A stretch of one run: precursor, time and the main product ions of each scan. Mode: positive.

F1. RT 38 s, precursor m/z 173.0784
(85.066) 6
(90.905) 9
(95.086) 9
(126.090) 9
(128.107) 11
(143.994) 10
(150.014) 9
(155.088) 5
(156.103) 7
(173.079) 100

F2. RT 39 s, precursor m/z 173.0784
(83.083) 8
(90.054) 8
(90.900) 13
(111.077) 10
(114.056) 9
(128.109) 17
(149.932) 7
(149.964) 8
(161.015) 8
(173.078) 100

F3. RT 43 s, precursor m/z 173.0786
(84.960) 11
(85.064) 17
(86.097) 13
(122.021) 12
(126.098) 11
(131.929) 13
(141.953) 10
(143.971) 12
(150.013) 19
(173.078) 100

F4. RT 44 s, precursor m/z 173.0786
(107.950) 6
(120.951) 8
(125.964) 8
(131.929) 20
(144.987) 13
(150.012) 30
(155.971) 7
(163.061) 11
(169.985) 9
(173.079) 100

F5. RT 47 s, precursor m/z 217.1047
(86.096) 14
(97.064) 9
(102.975) 6
(144.000) 5
(151.938) 8
(172.089) 6
(174.181) 8
(180.143) 7
(194.958) 4
(217.108) 100

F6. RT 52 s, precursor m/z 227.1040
(113.965) 11
(123.038) 13
(163.032) 10
(163.950) 11
(164.112) 9
(181.954) 17
(186.958) 11
(205.088) 9
(207.048) 16
(227.105) 100

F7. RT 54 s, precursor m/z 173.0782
(78.983) 8
(84.957) 8
(86.095) 14
(90.905) 18
(104.009) 17
(128.111) 15
(149.941) 11
(150.013) 19
(150.967) 9
(173.076) 100

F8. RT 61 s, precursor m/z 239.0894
(89.058) 26
(95.084) 8
(127.978) 8
(171.928) 12
(194.028) 5
(198.006) 10
(216.029) 15
(233.068) 7
(236.056) 9
(239.088) 100

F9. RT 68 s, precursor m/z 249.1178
(122.026) 6
(139.050) 8
(161.059) 6
(163.004) 6
(163.025) 7
(179.001) 9
(181.039) 7
(189.029) 9
(207.044) 8
(249.118) 100

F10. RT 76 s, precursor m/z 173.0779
(83.948) 3
(86.060) 8
(90.909) 6
(106.912) 9
(131.927) 6
(149.937) 23
(150.012) 17
(167.950) 6
(173.079) 100

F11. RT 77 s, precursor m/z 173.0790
(83.085) 8
(122.017) 14
(129.981) 9
(131.955) 8
(138.031) 8
(145.003) 9
(146.032) 8
(148.975) 16
(149.943) 21
(173.078) 100

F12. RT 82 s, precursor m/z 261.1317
(129.056) 13
(146.977) 9
(147.955) 11
(189.094) 11
(195.950) 10
(207.096) 10
(217.135) 10
(236.891) 11
(237.009) 12
(261.129) 100

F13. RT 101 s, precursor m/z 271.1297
(88.077) 96
(139.047) 69
(151.111) 51
(163.021) 45
(183.072) 58
(207.052) 100
(219.856) 87
(225.046) 80
(253.116) 73
(264.913) 64

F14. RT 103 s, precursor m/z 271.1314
(88.079) 19
(133.012) 10
(145.015) 15
(163.027) 14
(174.077) 10
(196.085) 11
(207.052) 21
(211.201) 9
(251.075) 14
(271.130) 100

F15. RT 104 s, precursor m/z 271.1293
(88.076) 46
(137.907) 23
(145.015) 13
(150.982) 13
(163.033) 19
(181.043) 16
(205.083) 12
(207.062) 14
(225.044) 17
(271.131) 100

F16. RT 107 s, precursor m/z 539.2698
(99.042) 2
(135.086) 2
(264.931) 3
(296.179) 2
(334.085) 2
(353.213) 2
(481.260) 15
(495.494) 2
(507.493) 2
(539.267) 100

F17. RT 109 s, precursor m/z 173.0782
(106.986) 8
(120.978) 9
(122.016) 8
(145.079) 10
(147.072) 18
(148.982) 7
(149.966) 9
(150.015) 16
(161.089) 21
(173.078) 100

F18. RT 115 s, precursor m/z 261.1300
(81.032) 42
(153.043) 62
(177.029) 62
(184.980) 58
(195.018) 50
(207.055) 73
(236.976) 62
(243.085) 100
(245.897) 47
(253.883) 43

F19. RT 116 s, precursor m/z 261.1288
(137.012) 14
(150.137) 13
(214.924) 8
(216.972) 11
(222.909) 8
(261.130) 100

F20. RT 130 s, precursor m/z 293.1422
(122.009) 17
(163.035) 15
(193.141) 19
(207.057) 14
(240.903) 14
(271.120) 16
(283.105) 15
(284.931) 18
(291.075) 15
(293.142) 100

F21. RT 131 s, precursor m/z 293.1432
(87.044) 20
(112.080) 14
(133.087) 13
(163.029) 46
(183.076) 14
(209.051) 25
(251.075) 26
(258.994) 12
(271.929) 13
(293.147) 100

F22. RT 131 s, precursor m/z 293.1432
(119.009) 9
(131.064) 8
(161.065) 18
(179.021) 8
(181.039) 16
(225.078) 9
(233.069) 12
(251.078) 24
(262.119) 8
(293.144) 100

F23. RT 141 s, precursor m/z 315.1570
(120.047) 9
(144.077) 13
(163.029) 10
(207.055) 18
(225.064) 22
(251.081) 26
(267.196) 9
(277.096) 14
(313.131) 11
(315.156) 100

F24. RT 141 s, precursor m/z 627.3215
(296.153) 1
(331.900) 1
(392.118) 1
(408.753) 1
(450.121) 1
(569.315) 13
(570.324) 4
(571.314) 2
(625.341) 4
(627.320) 100

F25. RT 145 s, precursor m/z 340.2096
(80.055) 32
(87.040) 5
(89.060) 100
(102.068) 24
(124.081) 22
(133.086) 80
(155.098) 7
(164.105) 5
(168.113) 5
(177.111) 24

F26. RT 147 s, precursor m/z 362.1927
(80.055) 4
(87.045) 15
(89.059) 83
(102.066) 11
(107.069) 6
(124.081) 12
(133.086) 48
(155.099) 4
(177.115) 9
(362.193) 100

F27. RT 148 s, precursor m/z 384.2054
(80.054) 3
(89.060) 15
(124.082) 5
(133.086) 15
(134.091) 3
(166.093) 4
(210.111) 4
(381.695) 4
(382.204) 6
(384.206) 100

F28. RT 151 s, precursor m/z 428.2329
(80.055) 6
(89.059) 51
(102.068) 9
(124.080) 10
(133.085) 26
(144.078) 5
(166.090) 18
(177.112) 9
(425.717) 7
(428.231) 100

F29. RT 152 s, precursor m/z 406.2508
(87.046) 7
(89.059) 100
(102.067) 16
(111.071) 5
(124.081) 19
(131.065) 9
(133.085) 59
(155.100) 7
(178.114) 9
(201.120) 5

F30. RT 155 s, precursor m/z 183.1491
(85.066) 23
(97.938) 11
(131.972) 19
(155.116) 10
(156.138) 100
(159.970) 56
(170.947) 9
(177.983) 17
(179.111) 9
(183.151) 60

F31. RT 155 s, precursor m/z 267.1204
(123.093) 9
(141.071) 8
(152.060) 8
(177.105) 8
(184.026) 11
(191.056) 9
(203.891) 8
(236.090) 12
(249.181) 9
(267.121) 100

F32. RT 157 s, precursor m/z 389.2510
(89.061) 3
(131.083) 3
(133.089) 2
(147.067) 2
(149.019) 2
(151.096) 2
(166.086) 2
(366.428) 2
(387.239) 22
(389.253) 100

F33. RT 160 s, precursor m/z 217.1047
(86.061) 10
(98.983) 8
(100.075) 7
(198.182) 12
(200.041) 8
(217.104) 100

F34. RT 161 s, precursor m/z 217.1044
(100.079) 8
(108.084) 6
(157.021) 7
(166.955) 10
(171.054) 6
(206.069) 2
(206.929) 5
(215.090) 9
(217.106) 100

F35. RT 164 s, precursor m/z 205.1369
(82.071) 15
(87.044) 100
(110.972) 5
(116.988) 9
(135.076) 9
(142.962) 11
(178.117) 22
(178.998) 13

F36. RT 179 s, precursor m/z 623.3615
(89.060) 3
(133.086) 4
(143.107) 4
(287.948) 2
(349.963) 2
(381.177) 2
(393.979) 2
(507.282) 2
(621.320) 3
(623.362) 100

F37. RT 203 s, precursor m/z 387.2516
(97.065) 13
(109.064) 13
(145.100) 11
(147.118) 10
(323.236) 57
(333.222) 13
(351.231) 35
(369.243) 100
(370.245) 16
(385.237) 10

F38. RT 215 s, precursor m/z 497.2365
(95.085) 6
(133.101) 8
(171.138) 7
(175.146) 8
(377.191) 6
(435.239) 20
(436.233) 7
(437.210) 16
(495.255) 100
(497.236) 96

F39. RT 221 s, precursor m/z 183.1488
(85.063) 8
(113.962) 9
(125.095) 6
(137.134) 5
(156.137) 100
(158.002) 8
(158.100) 6
(159.958) 5
(183.147) 53

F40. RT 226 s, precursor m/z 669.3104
(133.086) 8
(227.177) 14
(369.209) 9
(427.243) 9
(430.233) 9
(487.271) 16
(549.269) 10
(609.295) 15
(667.332) 100
(669.312) 96

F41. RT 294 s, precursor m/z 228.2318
(93.071) 16
(103.056) 4
(121.062) 4
(147.083) 4
(228.232) 100

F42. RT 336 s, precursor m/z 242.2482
(81.070) 3
(97.101) 4
(195.069) 3
(201.185) 3
(219.805) 4
(242.250) 100

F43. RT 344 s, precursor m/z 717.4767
(133.086) 1
(171.138) 3
(172.140) 1
(199.167) 4
(200.175) 1
(283.263) 2
(309.281) 1
(573.363) 2
(714.521) 1
(717.476) 100

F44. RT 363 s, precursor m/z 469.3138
(93.066) 3
(100.073) 4
(139.115) 2
(177.108) 3
(187.059) 3
(203.143) 3
(289.294) 3
(311.297) 12
(313.303) 3
(469.311) 100

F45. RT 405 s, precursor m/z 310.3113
(91.056) 10
(97.099) 10
(100.076) 9
(121.101) 10
(212.198) 12
(240.234) 10
(275.279) 14
(276.283) 10
(308.274) 11
(310.314) 100

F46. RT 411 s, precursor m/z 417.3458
(95.087) 4
(147.118) 8
(159.118) 4
(161.131) 9
(255.210) 8
(273.221) 29
(274.227) 5
(311.294) 100
(312.300) 17

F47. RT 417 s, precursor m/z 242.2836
(85.101) 10
(171.113) 5
(242.283) 100

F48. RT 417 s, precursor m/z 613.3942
(123.116) 3
(227.201) 6
(228.201) 3
(256.250) 3
(275.112) 9
(371.364) 4
(484.364) 4
(541.372) 28
(542.375) 6
(613.392) 100

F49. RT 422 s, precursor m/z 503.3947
(95.085) 4
(109.102) 4
(171.137) 99
(172.139) 17
(199.174) 3
(227.201) 100
(228.207) 5
(311.293) 7

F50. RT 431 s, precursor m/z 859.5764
(199.172) 2
(227.199) 11
(228.207) 5
(311.295) 2
(501.300) 3
(855.681) 22
(856.620) 4
(856.681) 6
(857.631) 2
(859.575) 100

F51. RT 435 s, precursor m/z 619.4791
(171.138) 76
(172.142) 9
(199.169) 100
(200.172) 8
(227.201) 96
(228.206) 11
(255.232) 84
(256.237) 10

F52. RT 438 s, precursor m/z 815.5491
(227.202) 6
(228.202) 3
(413.254) 2
(457.278) 2
(501.310) 1
(589.369) 2
(811.599) 4
(812.585) 1
(813.599) 1
(815.551) 100

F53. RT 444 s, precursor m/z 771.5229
(98.984) 2
(227.200) 4
(228.204) 3
(413.250) 2
(457.280) 2
(517.298) 2
(545.325) 5
(546.334) 2
(768.571) 2
(771.523) 100

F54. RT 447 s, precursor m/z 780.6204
(117.090) 3
(147.117) 2
(171.136) 14
(199.171) 2
(227.201) 60
(228.205) 9
(255.231) 3
(283.264) 17
(776.536) 2
(780.621) 100

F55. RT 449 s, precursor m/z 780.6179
(143.105) 3
(171.139) 5
(199.171) 4
(227.201) 44
(228.205) 7
(255.228) 3
(283.252) 4
(311.295) 5
(693.996) 3
(780.621) 100

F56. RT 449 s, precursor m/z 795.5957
(199.169) 10
(227.201) 100
(228.204) 11
(255.231) 9
(283.263) 4

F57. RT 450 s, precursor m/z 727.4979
(227.199) 3
(228.203) 3
(309.278) 4
(310.281) 2
(319.138) 2
(320.139) 1
(501.304) 24
(502.306) 3
(503.311) 2
(727.496) 100

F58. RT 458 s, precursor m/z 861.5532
(163.112) 100
(219.174) 23
(227.200) 75
(255.232) 57
(415.173) 50
(471.237) 56
(527.304) 56
(528.304) 23
(581.239) 31
(637.301) 30

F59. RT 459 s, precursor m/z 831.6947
(283.263) 100
(284.267) 19
(311.294) 99
(312.298) 24

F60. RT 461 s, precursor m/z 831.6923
(283.263) 100
(284.266) 18
(311.294) 87
(312.298) 16

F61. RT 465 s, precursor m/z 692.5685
(143.107) 6
(199.164) 3
(200.178) 3
(227.200) 33
(228.204) 3
(255.231) 5
(283.264) 4
(311.294) 8
(552.534) 8
(692.566) 100

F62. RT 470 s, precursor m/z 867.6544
(98.984) 23
(199.169) 7
(227.200) 94
(228.203) 13
(255.232) 100
(256.236) 16
(267.173) 4
(283.263) 7
(311.295) 4

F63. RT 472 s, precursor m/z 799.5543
(227.199) 5
(255.231) 3
(256.236) 2
(485.310) 2
(515.353) 2
(545.327) 7
(546.334) 2
(573.363) 8
(574.371) 3
(799.554) 100

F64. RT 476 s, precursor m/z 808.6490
(171.138) 53
(172.139) 5
(227.200) 26
(255.232) 21
(256.238) 4
(311.295) 54
(312.297) 17
(334.165) 4
(352.174) 5
(808.653) 100

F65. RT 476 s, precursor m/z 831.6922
(283.263) 100
(284.267) 17
(311.295) 93
(312.297) 19
(829.602) 34

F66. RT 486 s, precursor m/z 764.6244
(117.089) 1
(171.135) 3
(199.166) 1
(227.201) 18
(228.206) 2
(255.231) 13
(256.232) 3
(283.262) 1
(312.297) 1
(764.624) 100

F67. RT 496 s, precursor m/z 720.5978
(199.127) 4
(199.171) 9
(227.201) 16
(228.204) 4
(255.234) 16
(283.260) 4
(309.276) 8
(311.291) 3
(345.179) 6
(720.597) 100

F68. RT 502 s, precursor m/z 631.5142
(227.200) 100
(228.203) 13
(255.232) 94
(256.235) 18
(283.263) 3

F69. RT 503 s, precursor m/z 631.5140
(199.168) 4
(227.201) 100
(228.204) 12
(255.232) 97
(256.235) 16
(283.263) 4

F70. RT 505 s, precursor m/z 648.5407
(199.168) 11
(227.200) 89
(228.201) 11
(255.232) 100
(256.236) 17
(283.260) 9
(648.539) 12

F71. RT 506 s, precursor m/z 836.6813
(227.201) 27
(228.204) 6
(255.232) 12
(283.263) 15
(309.280) 10
(310.281) 3
(832.722) 6
(833.726) 5
(834.670) 8
(836.683) 100

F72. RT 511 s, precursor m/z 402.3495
(108.056) 3
(121.063) 5
(136.051) 12
(137.059) 51
(138.066) 14
(150.070) 3
(163.075) 7
(177.091) 31
(191.106) 8
(402.349) 100

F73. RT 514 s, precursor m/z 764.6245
(227.200) 100
(228.205) 12
(255.232) 83
(256.236) 11
(283.263) 100
(284.266) 18
(764.626) 47

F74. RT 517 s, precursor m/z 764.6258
(199.169) 26
(200.173) 5
(227.200) 92
(228.206) 12
(255.231) 24
(256.236) 6
(283.263) 100
(284.267) 14
(311.294) 26
(764.623) 53

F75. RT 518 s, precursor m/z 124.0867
(123.091) 7
(123.966) 13
(124.038) 11
(124.087) 100

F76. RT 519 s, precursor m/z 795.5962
(227.195) 5
(228.205) 3
(309.282) 4
(310.283) 5
(792.655) 4
(793.654) 85
(795.594) 100

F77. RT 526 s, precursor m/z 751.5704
(227.200) 2
(228.203) 2
(255.230) 1
(283.263) 1
(309.280) 1
(310.283) 1
(311.293) 1
(748.633) 7
(749.625) 2
(751.570) 100

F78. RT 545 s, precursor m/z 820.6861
(227.201) 11
(255.231) 39
(256.236) 4
(309.278) 21
(310.287) 4
(311.289) 9
(312.297) 5
(817.572) 4
(818.677) 14
(820.686) 100

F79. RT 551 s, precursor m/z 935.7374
(255.232) 12
(283.263) 100
(284.268) 17
(311.294) 14
(312.300) 4

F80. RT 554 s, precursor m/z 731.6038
(227.201) 100
(228.201) 12
(255.231) 56
(256.237) 11
(283.262) 45
(284.268) 11
(311.296) 91
(312.302) 15

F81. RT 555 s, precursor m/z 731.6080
(83.084) 5
(227.201) 83
(255.231) 21
(256.236) 6
(283.263) 31
(284.265) 7
(311.295) 100
(312.301) 22
(687.439) 4
(728.488) 4

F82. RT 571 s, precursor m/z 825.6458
(283.267) 3
(284.265) 3
(312.291) 1
(340.214) 1
(541.350) 1
(569.414) 1
(689.483) 1
(821.680) 2
(822.756) 1
(825.644) 100

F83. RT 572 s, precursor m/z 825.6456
(262.242) 1
(283.262) 6
(284.266) 3
(292.224) 1
(598.460) 1
(611.484) 1
(782.627) 1
(821.693) 2
(822.696) 2
(825.643) 100

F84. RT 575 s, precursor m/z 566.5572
(236.237) 4
(252.270) 8
(264.270) 100
(265.271) 16
(282.280) 20
(292.301) 7
(530.527) 7
(531.535) 8
(548.542) 51
(549.547) 14

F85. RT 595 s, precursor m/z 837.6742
(311.291) 1
(312.299) 2
(741.392) 1
(833.720) 1
(834.741) 1
(835.748) 1
(837.676) 100

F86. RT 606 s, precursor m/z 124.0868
(83.054) 4
(124.087) 100

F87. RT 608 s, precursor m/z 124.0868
(98.510) 3
(124.086) 100

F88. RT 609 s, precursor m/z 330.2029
(117.953) 14
(124.084) 100
(125.099) 16
(148.093) 17
(165.113) 83
(166.100) 26
(166.116) 23
(207.123) 74
(208.126) 32
(328.281) 13

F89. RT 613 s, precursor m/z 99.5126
(87.004) 9
(88.000) 9
(88.068) 10
(89.949) 5
(93.000) 5
(93.955) 6
(97.011) 100
(98.007) 13

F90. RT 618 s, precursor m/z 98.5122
(85.023) 4
(86.948) 4
(87.005) 30
(88.027) 5
(90.949) 4
(95.012) 10
(96.009) 100

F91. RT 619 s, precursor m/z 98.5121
(86.880) 6
(87.004) 79
(87.074) 7
(88.022) 4
(94.992) 8
(95.010) 4
(96.009) 100
(97.010) 8

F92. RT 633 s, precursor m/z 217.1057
(128.950) 16
(135.946) 16
(156.964) 13
(165.977) 13
(169.957) 16
(171.932) 13
(175.978) 25
(192.982) 14
(193.095) 15
(217.104) 100

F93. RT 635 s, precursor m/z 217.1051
(112.954) 10
(117.970) 11
(132.981) 9
(147.976) 7
(168.923) 18
(175.977) 8
(178.960) 8
(192.983) 9
(203.885) 7
(217.103) 100

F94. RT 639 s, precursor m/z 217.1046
(131.972) 7
(150.016) 8
(151.936) 6
(159.966) 8
(184.953) 11
(188.936) 9
(193.966) 10
(194.945) 9
(195.982) 10
(217.103) 100

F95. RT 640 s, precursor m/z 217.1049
(113.967) 20
(114.971) 5
(135.949) 13
(151.939) 13
(175.980) 33
(195.003) 9
(212.949) 10
(217.103) 100

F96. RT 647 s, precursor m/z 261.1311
(137.969) 25
(169.905) 25
(227.753) 19
(227.924) 20
(236.907) 18
(237.023) 20
(237.951) 35
(248.896) 21
(259.118) 34
(261.133) 100

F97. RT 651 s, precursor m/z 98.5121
(86.007) 18
(87.004) 70
(87.051) 4
(96.009) 100

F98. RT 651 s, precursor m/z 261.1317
(133.098) 9
(145.894) 15
(152.985) 12
(209.062) 10
(219.992) 12
(226.891) 20
(231.937) 13
(254.890) 13
(258.924) 12
(261.131) 100

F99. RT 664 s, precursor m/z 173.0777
(130.965) 14
(131.923) 20
(131.955) 21
(132.002) 14
(135.990) 17
(148.975) 100
(149.940) 24
(150.010) 40
(167.957) 14
(173.077) 70

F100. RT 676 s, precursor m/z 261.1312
(123.012) 12
(149.066) 14
(149.961) 10
(170.945) 9
(216.136) 10
(229.950) 7
(236.865) 9
(254.895) 10
(259.118) 12
(261.129) 100

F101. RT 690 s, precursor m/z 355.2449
(129.971) 12
(169.076) 15
(224.751) 15
(233.113) 8
(323.820) 10
(326.043) 10
(328.016) 10
(328.784) 8
(353.175) 10
(355.243) 100

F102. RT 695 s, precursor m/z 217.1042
(95.893) 8
(131.080) 7
(174.183) 8
(215.082) 8
(217.107) 100

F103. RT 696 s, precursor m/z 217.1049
(216.096) 11
(216.843) 6
(216.956) 6
(217.104) 100
(217.225) 13

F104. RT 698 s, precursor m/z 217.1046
(113.964) 4
(198.182) 6
(217.104) 100

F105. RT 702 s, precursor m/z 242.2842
(85.101) 14
(242.284) 100

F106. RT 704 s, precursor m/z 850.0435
(212.911) 3
(243.939) 4
(245.938) 7
(247.932) 6
(563.963) 7
(675.977) 5
(684.661) 6
(808.002) 100
(808.999) 24
(850.047) 11

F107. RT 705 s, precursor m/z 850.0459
(185.956) 5
(245.935) 6
(299.925) 7
(319.928) 5
(563.974) 5
(675.971) 6
(808.002) 100
(809.004) 12
(810.004) 5
(850.051) 10

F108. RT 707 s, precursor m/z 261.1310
(99.118) 16
(110.106) 19
(147.082) 8
(236.882) 11
(261.134) 100

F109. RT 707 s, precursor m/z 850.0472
(212.911) 9
(227.929) 7
(245.936) 11
(299.926) 9
(563.968) 11
(675.984) 10
(685.646) 7
(808.005) 100
(809.003) 21
(850.052) 8

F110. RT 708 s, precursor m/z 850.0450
(185.952) 5
(236.964) 4
(245.939) 7
(248.909) 4
(311.297) 5
(563.966) 6
(693.983) 5
(808.004) 100
(808.995) 11
(850.051) 13

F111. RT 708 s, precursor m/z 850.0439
(245.935) 6
(283.260) 8
(311.293) 7
(312.299) 9
(471.966) 7
(543.973) 7
(675.973) 14
(807.921) 6
(808.001) 100
(809.000) 15

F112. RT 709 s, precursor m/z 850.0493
(243.943) 10
(245.939) 15
(283.263) 8
(311.300) 7
(543.969) 8
(563.969) 8
(655.979) 10
(808.000) 100
(809.001) 11
(850.046) 12

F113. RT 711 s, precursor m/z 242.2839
(183.157) 6
(242.284) 100

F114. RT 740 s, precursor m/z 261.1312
(133.099) 9
(145.983) 7
(152.932) 12
(199.167) 8
(244.099) 6
(261.132) 100

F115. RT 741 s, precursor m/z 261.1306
(79.054) 5
(145.070) 6
(147.068) 6
(190.897) 4
(196.956) 5
(239.079) 5
(241.268) 8
(259.121) 13
(261.128) 100

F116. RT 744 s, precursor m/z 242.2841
(96.938) 6
(242.283) 100

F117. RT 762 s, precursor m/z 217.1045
(133.931) 8
(135.924) 7
(151.934) 28
(169.950) 15
(189.923) 8
(192.964) 6
(207.010) 8
(217.105) 100

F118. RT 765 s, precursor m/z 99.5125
(77.996) 4
(87.005) 40
(87.044) 4
(88.004) 8
(88.125) 4
(90.009) 4
(96.010) 100
(97.010) 28

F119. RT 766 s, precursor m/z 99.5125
(77.999) 4
(87.005) 43
(88.006) 10
(90.948) 3
(92.950) 7
(96.010) 76
(96.046) 4
(97.010) 100
(97.057) 4
(98.005) 14

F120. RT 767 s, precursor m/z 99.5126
(78.998) 3
(87.004) 31
(87.078) 5
(88.005) 4
(92.949) 4
(94.946) 3
(96.009) 57
(97.009) 100
(97.048) 4
(98.007) 12

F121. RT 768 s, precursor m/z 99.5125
(83.089) 3
(87.004) 27
(87.069) 3
(88.006) 18
(89.002) 7
(96.010) 49
(97.010) 100
(98.007) 12

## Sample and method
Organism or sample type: Homo sapiens
Mass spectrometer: maXis
Treatment: diet with fewer than 10 types of plants
Method: maXis QTOF LC-MS
Title: American Gut Project - Subset of High vs Low Plant Eaters - MZmine Processing for FBMN
